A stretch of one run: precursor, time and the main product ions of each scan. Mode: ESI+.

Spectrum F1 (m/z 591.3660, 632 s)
strong (>30%): 257.262 279.162 293.207 351.162 428.786 475.310 517.311 531.255 531.272 583.836

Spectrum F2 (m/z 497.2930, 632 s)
strong (>30%): 497.286
medium (5-30%): 191.127 221.047 229.187 341.784 353.193 359.190 415.274 457.215 468.326

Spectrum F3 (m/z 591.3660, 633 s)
strong (>30%): 204.846 396.248 474.309 492.287 511.241 533.253 536.361 551.229 552.573 569.019

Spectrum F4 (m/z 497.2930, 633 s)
strong (>30%): 103.042 156.067 288.269 367.243 378.773 431.266 457.300 460.824 474.799 479.273

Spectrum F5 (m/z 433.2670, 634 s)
strong (>30%): 102.057 111.121 149.037 208.117 262.089 293.157 321.255 325.174 347.197 415.376

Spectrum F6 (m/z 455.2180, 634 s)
strong (>30%): 113.127 142.943 155.121 187.145 243.071 287.076 339.172 399.295 414.255 415.240

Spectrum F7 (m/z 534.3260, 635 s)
strong (>30%): 148.125 158.095 173.111 409.300 452.231 456.381 489.297 489.312 490.294 505.338

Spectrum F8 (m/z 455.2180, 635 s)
strong (>30%): 136.080 261.183 276.234 277.792 302.981 333.769 409.310 414.181 414.251 415.168

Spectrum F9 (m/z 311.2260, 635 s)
strong (>30%): 95.087 107.085 129.079 145.016 161.065 173.100 205.111 233.060 233.078 254.139

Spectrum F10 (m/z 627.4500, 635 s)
strong (>30%): 89.057 89.064 133.086
medium (5-30%): 177.113 224.131 257.245 257.256 343.021 429.253 561.403

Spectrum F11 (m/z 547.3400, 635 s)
strong (>30%): 147.106 174.096 201.014 266.189 269.057 278.151 280.099 387.186 429.302 486.414

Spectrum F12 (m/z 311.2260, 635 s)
strong (>30%): 123.115 152.061 189.041 230.154 233.078 237.166 261.255 292.977
medium (5-30%): 135.103 233.070

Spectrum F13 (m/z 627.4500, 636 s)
strong (>30%): 89.060 133.087 177.110
medium (5-30%): 85.101 85.110 89.066 134.091 169.197 175.110 221.133

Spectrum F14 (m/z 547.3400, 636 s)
strong (>30%): 109.040 133.088 263.125 547.335
medium (5-30%): 118.088 228.162 319.215 449.262 511.307 518.916

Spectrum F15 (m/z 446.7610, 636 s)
strong (>30%): 82.082 173.027 233.107 361.660 367.280 369.320 394.274 407.174 407.201 430.655

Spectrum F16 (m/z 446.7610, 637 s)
strong (>30%): 110.107 172.965 184.078 235.106 253.153 321.202 356.750 365.991 407.169 429.318

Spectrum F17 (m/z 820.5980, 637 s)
strong (>30%): 820.598
medium (5-30%): 89.060 133.086 133.093 177.112 257.241 257.268 803.578 804.564 804.588

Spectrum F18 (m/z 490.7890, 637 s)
strong (>30%): 170.199 196.132 321.175 360.338 361.273 367.123 409.654 455.110 455.228 486.324

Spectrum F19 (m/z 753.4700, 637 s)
strong (>30%): 753.479
weak (<5%): 177.091 302.115 468.300 591.322 620.697 627.068 661.313 693.041 736.488

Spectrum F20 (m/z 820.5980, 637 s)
strong (>30%): 803.576 820.600
medium (5-30%): 133.087 177.107 177.115 213.225 760.542 781.488 803.600 804.570

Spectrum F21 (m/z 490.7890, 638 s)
strong (>30%): 133.085 136.118 149.101 182.090 375.216 394.189 411.225 429.361 474.305 474.330

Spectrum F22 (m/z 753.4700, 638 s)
strong (>30%): 753.481
weak (<5%): 265.255 522.255 598.301 625.348 628.292 631.257 632.693 677.033 704.853

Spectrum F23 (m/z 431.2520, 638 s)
strong (>30%): 105.079 154.091 201.162 238.142 389.277 390.312 391.237 413.280 414.243 422.323

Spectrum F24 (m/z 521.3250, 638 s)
strong (>30%): 440.159 521.325
medium (5-30%): 218.195 248.091 272.191 294.197 391.212 399.138 439.167 458.278

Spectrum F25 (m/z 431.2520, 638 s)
strong (>30%): 175.112 186.107 203.020 238.133 246.150 343.202 349.194 350.230 369.291 391.136

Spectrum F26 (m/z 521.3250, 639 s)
strong (>30%): 109.108 179.041 221.061 327.045 399.131 440.149 480.260 487.374 503.334 512.245

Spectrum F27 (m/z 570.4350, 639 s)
strong (>30%): 89.061 133.085 177.113
medium (5-30%): 71.090 133.092 302.718 408.283 511.264 518.378 553.452

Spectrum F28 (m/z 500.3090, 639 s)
strong (>30%): 81.038 100.112 111.045 181.124 329.720 385.172 388.261 427.920 431.305 460.271

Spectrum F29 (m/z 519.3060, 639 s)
strong (>30%): 117.093 253.200 256.988 397.136 438.174 519.300
medium (5-30%): 281.069 438.149 479.212 479.323

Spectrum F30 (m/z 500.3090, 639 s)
strong (>30%): 59.052 283.154 285.185 304.154 322.096 357.219 389.157 429.284 482.347 500.313

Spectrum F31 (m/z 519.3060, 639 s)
strong (>30%): 125.072 291.093 291.289 360.793 361.240 396.143 397.134 438.154
medium (5-30%): 249.226 396.227

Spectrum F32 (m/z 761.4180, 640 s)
strong (>30%): 237.112 237.124 293.174
medium (5-30%): 209.123 294.173 451.244 452.255 469.247 469.267 633.954

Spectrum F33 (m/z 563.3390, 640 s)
strong (>30%): 111.049 149.094 207.089 284.134 370.988 402.710 439.809 441.780 441.815 497.321

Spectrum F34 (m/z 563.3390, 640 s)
strong (>30%): 99.994 356.211 359.103 407.687 440.124 441.808 464.974 477.328 480.179 551.574

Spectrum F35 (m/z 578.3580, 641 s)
strong (>30%): 116.085 117.076 123.120 211.174 347.144 414.129 415.295 467.297 475.951 537.272

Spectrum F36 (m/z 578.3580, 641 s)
strong (>30%): 302.088 371.182 376.735 405.229 458.353 532.358 543.358 556.363 556.402 568.260

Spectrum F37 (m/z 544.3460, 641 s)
strong (>30%): 503.354 544.346
medium (5-30%): 207.140 378.250 392.284 430.763 488.200 505.284 511.342 527.329

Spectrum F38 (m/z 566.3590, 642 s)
strong (>30%): 109.103 197.131 201.062 226.153 235.003 289.168 452.212 507.192 556.125 560.351

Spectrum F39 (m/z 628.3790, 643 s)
strong (>30%): 101.065 414.299 424.980 463.265 477.184 543.269 546.144 569.355 587.441 617.331

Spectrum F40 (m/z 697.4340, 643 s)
strong (>30%): 133.086 388.426 425.281 425.888 473.355 575.808 656.172 657.393 658.317 660.909

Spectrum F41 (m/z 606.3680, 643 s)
strong (>30%): 126.137 133.085 277.141 509.389 549.270 556.337 560.124 566.327 577.354 589.262

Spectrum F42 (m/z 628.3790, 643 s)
strong (>30%): 302.112 381.165 387.926 433.304 468.239 505.335 524.798 541.489 564.383 577.371

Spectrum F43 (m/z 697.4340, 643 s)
strong (>30%): 133.096 223.116 231.059 308.711 411.833 437.275 470.342 512.115 571.289 625.161

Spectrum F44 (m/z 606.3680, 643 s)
strong (>30%): 606.374
medium (5-30%): 339.247 363.166 365.015 434.070 443.287 454.472 549.098 571.140 588.404

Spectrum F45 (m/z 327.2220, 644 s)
strong (>30%): 95.085 117.070 153.104 173.843 218.872 226.873 253.105 268.141 268.187 311.184

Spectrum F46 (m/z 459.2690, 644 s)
strong (>30%): 177.169 193.095 201.138 256.193 360.267 382.242 419.251 441.299 441.395 442.292

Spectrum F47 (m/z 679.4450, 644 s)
strong (>30%): 117.098 156.177 168.101 184.070 276.224 350.339 433.327 525.441 555.266 605.073

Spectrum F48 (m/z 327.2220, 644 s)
strong (>30%): 85.070 109.097 109.107 127.095 127.118 204.861 211.105 217.886 286.102 313.149

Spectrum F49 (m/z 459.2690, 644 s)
strong (>30%): 103.029 254.038 272.112 281.166 314.205 319.275 349.059 374.313 377.250 419.247

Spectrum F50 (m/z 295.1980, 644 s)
strong (>30%): 83.058 91.061 95.051 145.027 194.184 207.107 213.130 224.151 226.078 258.194

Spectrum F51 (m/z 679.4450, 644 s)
strong (>30%): 679.441
medium (5-30%): 610.868
weak (<5%): 96.080 184.071 184.079 212.137 435.276 443.261 491.220 615.096

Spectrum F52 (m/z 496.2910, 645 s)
strong (>30%): 89.063 153.024 173.164 257.278 396.846
medium (5-30%): 256.261 423.336 456.719 467.316 468.306

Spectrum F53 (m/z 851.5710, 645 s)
strong (>30%): 851.575
medium (5-30%): 457.116 752.174 789.372
weak (<5%): 455.282 466.176 499.272 554.290 744.766 834.695

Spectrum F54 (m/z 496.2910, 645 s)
strong (>30%): 106.069 180.137 199.162 259.175 279.155 281.043 332.668 422.363 467.296 467.825

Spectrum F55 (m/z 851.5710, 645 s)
strong (>30%): 225.156 234.032 411.227 495.200 645.628 645.846 718.383 781.512 790.287 796.328

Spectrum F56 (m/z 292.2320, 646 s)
strong (>30%): 91.056 152.065 206.095 215.030 218.200 222.194 249.162 251.040 251.057 276.106

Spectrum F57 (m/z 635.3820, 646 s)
strong (>30%): 102.107 190.086 233.167 301.092 403.225 415.309 416.179 487.330 503.996 531.148

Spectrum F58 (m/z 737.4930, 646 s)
strong (>30%): 737.503
weak (<5%): 280.233 299.086 579.422 625.513 646.242 658.453 694.825 697.382 698.289

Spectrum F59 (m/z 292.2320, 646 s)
strong (>30%): 65.042 91.059 95.053 139.075 168.139 215.028 223.127 235.141 251.052 292.234

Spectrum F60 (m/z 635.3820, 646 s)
strong (>30%): 100.121 169.112 172.118 223.134 358.322 403.296 455.176 517.356 549.344 557.893

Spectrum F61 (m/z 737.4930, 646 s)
strong (>30%): 737.502
weak (<5%): 210.121 316.286 421.083 539.375 604.780 604.869 606.191 636.765 664.305

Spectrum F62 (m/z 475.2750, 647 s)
strong (>30%): 137.064 177.175 218.136 387.139 388.341 394.300 423.353 434.271 457.326 475.268

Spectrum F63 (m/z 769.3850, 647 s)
strong (>30%): 769.390
medium (5-30%): 684.310
weak (<5%): 216.128 232.180 623.300 663.281 684.338 685.329 704.906 761.329

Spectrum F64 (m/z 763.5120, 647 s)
strong (>30%): 763.514
medium (5-30%): 318.113
weak (<5%): 216.133 414.298 571.048 663.369 672.348 682.000 746.155 747.446

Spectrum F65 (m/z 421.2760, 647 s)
strong (>30%): 374.309
medium (5-30%): 250.179 264.154 264.165 281.180 375.307 376.350 380.231 381.241 421.280

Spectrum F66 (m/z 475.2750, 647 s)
strong (>30%): 197.124 247.173 317.210 329.173 387.324 388.180 403.182 404.182 415.276 457.254

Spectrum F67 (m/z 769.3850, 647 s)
strong (>30%): 769.393
medium (5-30%): 367.252 751.114
weak (<5%): 412.111 567.656 684.306 684.339 684.511 724.391 746.934

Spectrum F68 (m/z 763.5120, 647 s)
strong (>30%): 763.522
weak (<5%): 477.354 495.320 499.781 559.725 563.266 603.956 641.850 695.404 754.509

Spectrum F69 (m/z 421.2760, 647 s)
strong (>30%): 250.182 374.305
medium (5-30%): 206.148 216.203 227.200 250.170 251.193 281.192 334.248 375.314

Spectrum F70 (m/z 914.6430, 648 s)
strong (>30%): 914.640
medium (5-30%): 763.509
weak (<5%): 173.099 449.276 514.280 709.447 756.966 838.103 869.433 897.441

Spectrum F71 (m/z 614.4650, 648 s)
strong (>30%): 89.062 115.114 133.085 177.118 218.108 299.179 415.254 420.267 569.312 583.391

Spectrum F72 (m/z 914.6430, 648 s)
strong (>30%): 914.636
medium (5-30%): 813.982
weak (<5%): 274.135 354.728 385.168 495.708 713.764 812.091 817.548 882.363

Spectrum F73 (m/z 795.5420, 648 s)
strong (>30%): 795.546
medium (5-30%): 492.242
weak (<5%): 207.133 353.165 490.305 524.238 633.302 749.385 778.362 786.503

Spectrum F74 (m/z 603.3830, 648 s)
strong (>30%): 169.163 401.160 410.144 487.228 487.385 493.145 510.462 523.231 557.313 590.717

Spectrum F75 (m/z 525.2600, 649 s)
strong (>30%): 233.083
medium (5-30%): 208.085 233.072 234.084 267.160 385.167 385.187 399.155 507.453 525.260

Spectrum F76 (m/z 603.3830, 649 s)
strong (>30%): 318.987 321.246 325.249 385.181 428.365 469.295 485.201 490.129 544.562 563.303

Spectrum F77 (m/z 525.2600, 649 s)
strong (>30%): 233.079
medium (5-30%): 279.239 371.273 385.175 385.190 386.188 443.174 489.330 489.347 489.816

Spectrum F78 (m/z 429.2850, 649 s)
strong (>30%): 121.098 143.061 156.979 179.072 226.165 229.124 311.303 317.132 347.270 388.200

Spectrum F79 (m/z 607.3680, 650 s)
strong (>30%): 185.136 198.142 235.062 307.205 320.154 411.184 439.291 542.443 566.336 589.462

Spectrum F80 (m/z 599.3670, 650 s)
strong (>30%): 599.361
medium (5-30%): 133.094 140.038 146.060 157.112 385.187 483.347 517.369 519.382 553.335

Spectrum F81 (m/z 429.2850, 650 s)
strong (>30%): 145.104 191.107 243.099 323.234 332.226 335.279 346.253 371.377 388.179 411.311

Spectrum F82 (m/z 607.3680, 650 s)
strong (>30%): 409.344 428.852 607.360
medium (5-30%): 89.061 102.067 112.112 371.235 411.369 537.322 586.779

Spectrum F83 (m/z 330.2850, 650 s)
strong (>30%): 149.022
medium (5-30%): 148.123 149.031
weak (<5%): 119.087

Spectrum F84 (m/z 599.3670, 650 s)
strong (>30%): 117.089 249.149 262.956 360.288 385.182 533.997 551.319 553.295 554.320 563.240

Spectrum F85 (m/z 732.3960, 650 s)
strong (>30%): 732.402
weak (<5%): 59.055 339.174 511.290 517.202 665.244 670.986 688.719 712.009 722.964

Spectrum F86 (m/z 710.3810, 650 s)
strong (>30%): 146.102 179.140 359.212 453.274 519.155 564.427 612.355 674.338 692.416 692.481

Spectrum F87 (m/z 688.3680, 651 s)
strong (>30%): 178.132 200.112 334.676 467.801 595.859 607.740 647.276
medium (5-30%): 385.170 463.243 647.445

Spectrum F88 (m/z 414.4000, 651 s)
strong (>30%): 366.414 396.415 396.429
medium (5-30%): 109.100 367.400 374.303 378.414 379.414 397.420 397.436

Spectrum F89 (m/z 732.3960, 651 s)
strong (>30%): 732.407
weak (<5%): 147.106 329.194 405.260 508.439 618.390 650.341 694.396 696.416 724.479

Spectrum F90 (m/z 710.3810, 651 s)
strong (>30%): 426.177 466.743 474.914 484.315 583.393 607.288 616.876 665.151 675.453 701.966

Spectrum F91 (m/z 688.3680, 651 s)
strong (>30%): 133.085 146.135 147.106 191.083 284.053 326.371 354.224 416.231 531.190 603.595

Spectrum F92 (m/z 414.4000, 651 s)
strong (>30%): 396.422
medium (5-30%): 147.088 327.212 352.404 366.399 366.409 378.404 397.421 397.435
weak (<5%): 373.164

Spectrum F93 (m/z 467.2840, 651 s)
strong (>30%): 385.180
medium (5-30%): 386.182

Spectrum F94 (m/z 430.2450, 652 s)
strong (>30%): 55.055 90.978 111.049 193.050 236.160 311.303 313.711 316.864 344.252 375.230

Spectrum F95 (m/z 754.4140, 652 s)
strong (>30%): 754.419
medium (5-30%): 355.190 538.404 540.271 726.020
weak (<5%): 387.208 462.293 463.315 679.413 736.511

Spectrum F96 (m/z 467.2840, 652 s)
strong (>30%): 385.179
medium (5-30%): 386.183

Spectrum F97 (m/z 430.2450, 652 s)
strong (>30%): 216.028 279.164 319.052 346.206 348.194 351.201 372.290 390.233 426.303 430.244

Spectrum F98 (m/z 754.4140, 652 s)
strong (>30%): 754.418
medium (5-30%): 715.377
weak (<5%): 393.165 483.237 494.587 529.211 563.323 680.465 713.158 719.554

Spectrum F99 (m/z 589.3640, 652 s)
strong (>30%): 193.155 200.954 228.139 306.140 311.251 334.334 380.256 449.804 489.482 548.886

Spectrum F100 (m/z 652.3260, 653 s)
strong (>30%): 511.390 511.406 512.408 652.330
medium (5-30%): 503.797 512.388 513.907 556.285 629.888 633.956

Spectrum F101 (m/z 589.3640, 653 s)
strong (>30%): 186.130 261.167 413.310 447.248 447.303 470.228 495.347 500.242 543.346 558.294

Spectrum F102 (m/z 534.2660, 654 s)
strong (>30%): 352.359
medium (5-30%): 174.129 287.021 332.166 333.202 355.091 474.363 494.253 495.121 502.350

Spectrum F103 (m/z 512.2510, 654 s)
strong (>30%): 133.096 156.075 233.189 257.276 270.152 348.159 453.303 471.245 472.296 490.333

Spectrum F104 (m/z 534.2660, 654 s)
strong (>30%): 199.103 352.354 458.071 475.378
medium (5-30%): 229.081 266.273 278.185 287.033 490.309 507.343

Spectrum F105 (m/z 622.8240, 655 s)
strong (>30%): 113.070 215.134 318.152 331.220 335.024 359.208 455.406 530.235 571.324 608.360

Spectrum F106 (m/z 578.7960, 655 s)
strong (>30%): 101.098 201.099 249.196 279.064 279.184 300.123 338.208 375.213 543.385 557.294

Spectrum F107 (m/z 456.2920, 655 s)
strong (>30%): 116.080 149.114 216.147 230.093 313.197 314.271 325.238 332.156 396.002 456.296

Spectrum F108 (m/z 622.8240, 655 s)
strong (>30%): 328.839 363.179 469.133 553.396 555.255 560.560 583.373 591.338 595.992 600.865

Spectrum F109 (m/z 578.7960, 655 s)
strong (>30%): 95.091 133.082 279.098 287.145 301.073 301.086 324.217 501.754 518.279 538.309

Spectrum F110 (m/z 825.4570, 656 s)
strong (>30%): 825.463
weak (<5%): 363.151 391.237 442.794 533.048 589.337 590.408 636.818 704.753 743.376

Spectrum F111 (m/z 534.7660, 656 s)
strong (>30%): 96.930 128.072 148.071 305.141 308.289 309.209 320.088 411.828 445.293 503.358

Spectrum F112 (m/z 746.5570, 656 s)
strong (>30%): 89.059 133.086 133.098 177.117 547.319 547.335
medium (5-30%): 134.096 195.002 314.225 385.169

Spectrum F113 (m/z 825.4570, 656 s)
strong (>30%): 825.456
weak (<5%): 297.186 373.177 405.278 514.359 624.407 656.810 743.360 807.510 810.631

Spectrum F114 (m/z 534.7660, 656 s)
strong (>30%): 133.091 210.152 215.086 242.287 293.226 344.989 435.359 465.943 474.747 476.761

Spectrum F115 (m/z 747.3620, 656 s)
strong (>30%): 747.373
medium (5-30%): 221.146 385.177 535.154 548.336 643.417 663.338 707.451
weak (<5%): 688.268 736.781

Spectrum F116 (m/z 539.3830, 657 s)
strong (>30%): 133.082 133.093 421.318 421.715 472.316 539.385
medium (5-30%): 60.048 225.207 372.249 420.242

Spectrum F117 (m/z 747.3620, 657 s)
strong (>30%): 747.367
medium (5-30%): 133.087 385.173 385.185 453.110 459.286 462.147 548.338 665.165 730.537

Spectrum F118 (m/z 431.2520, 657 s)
strong (>30%): 128.068 162.998 169.013 292.975 342.341 345.287 347.247 347.352 387.332 412.751

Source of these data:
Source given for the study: cover crops
Preparation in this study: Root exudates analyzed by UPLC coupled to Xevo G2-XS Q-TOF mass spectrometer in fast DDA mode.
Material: root exudate
Study: CoverCrop RootExudates LCMS/MS DDA
Accession: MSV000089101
